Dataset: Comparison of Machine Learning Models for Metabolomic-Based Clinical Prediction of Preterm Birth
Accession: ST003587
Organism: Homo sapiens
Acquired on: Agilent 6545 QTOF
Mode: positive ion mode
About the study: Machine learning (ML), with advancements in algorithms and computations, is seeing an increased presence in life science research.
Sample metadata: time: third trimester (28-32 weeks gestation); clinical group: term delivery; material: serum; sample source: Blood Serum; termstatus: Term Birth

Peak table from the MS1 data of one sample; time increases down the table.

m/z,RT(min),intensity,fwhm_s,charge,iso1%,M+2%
193.094,3.75,4.4e2,3,-,-,-
173.030,3.75,2.7e2,6,-,-,-
166.085,3.75,4.5e2,3,-,-,-
252.133,3.76,7.0e2,3,-,-,-
159.113,3.77,1.3e3,2,-,-,-
90.976,3.77,6.0e2,62,-,-,-
167.013,3.77,5.9e2,75,-,-,-
245.099,3.77,6.6e2,4,-,-,-
330.178,3.77,4.6e2,2,-,-,-
943.988,3.77,3.4e2,4,-,-,-
319.135,3.78,9.8e2,3,-,-,-
181.089,3.78,5.4e2,2,-,-,-
233.125,3.78,1.1e3,3,-,-,-
207.063,3.78,4.2e2,12,-,-,-
130.007,3.78,2.4e2,3,-,-,-
237.109,3.79,1.2e3,4,-,-,-
190.084,3.79,8.8e2,3,-,-,-
185.079,3.79,7.8e2,4,-,-,-
140.107,3.79,5.3e2,4,-,-,-
155.107,3.79,4.3e2,2,-,-,-
192.941,3.79,2.8e2,4,-,-,-
88.509,3.79,3.8e2,6,-,-,-
171.112,3.81,1.1e3,3,-,-,-
125.107,3.81,4.8e2,3,-,-,-
221.078,3.81,1.0e3,4,-,-,-
205.083,3.81,3.4e2,3,-,-,-
174.057,3.81,2.7e2,2,-,-,-
178.083,3.82,1.4e3,3,-,-,-
144.102,3.82,7.3e2,3,-,-,-
229.104,3.83,1.1e3,4,-,-,-
193.083,3.83,8.9e2,5,-,-,-
158.153,3.83,5.9e2,2,-,-,-
430.229,3.83,5.3e2,14,-,-,-
315.148,3.83,3.9e2,3,-,-,-
528.285,3.83,3.4e2,11,-,-,-
255.119,3.83,3.3e2,3,-,-,-
197.078,3.83,1.2e3,7,-,-,-
295.129,3.83,4.1e2,3,-,-,-
240.120,3.83,3.7e2,2,-,-,-
197.127,3.83,3.2e2,2,-,-,-
160.052,3.84,3.3e2,2,-,-,-
253.104,3.84,3.2e2,7,-,-,-
111.080,3.84,4.2e2,4,-,-,-
545.293,3.84,3.4e2,4,-,-,-
505.300,3.84,3.0e2,8,-,-,-
182.034,3.85,5.2e2,4,-,-,-
180.071,3.85,3.8e2,3,-,-,-
243.119,3.85,1.1e3,8,-,-,-
188.070,3.85,1.0e3,3,-,-,-
246.169,3.85,7.3e2,4,-,-,-
527.282,3.86,1.4e3,9,-,-,-
225.073,3.86,6.4e2,5,-,-,-
215.089,3.86,6.3e2,4,-,-,-
294.132,3.87,9.3e2,4,-,-,-
214.917,3.87,4.3e2,96,-,-,-
173.030,3.87,3.0e2,7,-,-,-
171.100,3.88,3.8e2,3,-,-,-
97.969,3.88,3.8e2,35,-,-,-
138.091,3.89,6.8e2,4,-,-,-
180.100,3.89,5.0e2,11,-,-,-
134.546,3.89,3.6e2,4,-,-,-
242.175,3.89,8.0e2,4,-,-,-
224.163,3.89,4.4e2,3,-,-,-
144.983,3.89,3.9e2,37,-,-,-
299.145,3.90,3.4e2,4,-,-,-
233.126,3.90,6.6e2,4,-,-,-
171.065,3.90,6.0e2,3,-,-,-
181.084,3.91,1.5e3,7,-,-,-
104.536,3.91,3.7e2,2,-,-,-
171.112,3.92,1.3e3,4,-,-,-
295.131,3.92,5.2e2,4,-,-,-
330.177,3.92,3.2e2,3,-,-,-
208.094,3.93,8.1e2,3,-,-,-
144.102,3.93,6.6e2,4,-,-,-
374.203,3.93,4.6e2,4,-,-,-
125.107,3.93,4.0e2,3,-,-,-
220.934,3.93,2.7e2,2,-,-,-
289.125,3.94,1.0e3,4,-,-,-
147.040,3.94,9.9e2,3,-,-,-
338.192,3.94,4.6e2,2,-,-,-
245.127,3.94,4.0e2,1,-,-,-
225.159,3.94,8.1e2,4,-,-,-
194.117,3.94,5.0e2,11,-,-,-
123.081,3.95,1.4e3,3,-,-,-
101.021,3.95,8.6e2,3,-,-,-
247.078,3.95,7.3e2,3,-,-,-
105.033,3.95,5.3e2,4,-,-,-
182.115,3.95,4.5e2,3,-,-,-
192.941,3.95,3.5e2,3,-,-,-
185.078,3.95,3.1e2,4,-,-,-
124.076,3.96,5.1e2,3,-,-,-
206.012,3.96,4.3e2,3,-,-,-
176.068,3.96,5.4e2,4,-,-,-
170.081,3.96,5.4e2,3,-,-,-
202.047,3.97,9.1e2,3,-,-,-
291.167,3.98,8.4e2,3,-,-,-
515.282,3.98,4.5e2,7,-,-,-
404.214,3.98,4.2e2,9,-,-,-
144.081,3.99,8.4e2,4,-,-,-
183.100,3.99,5.6e2,7,-,-,-
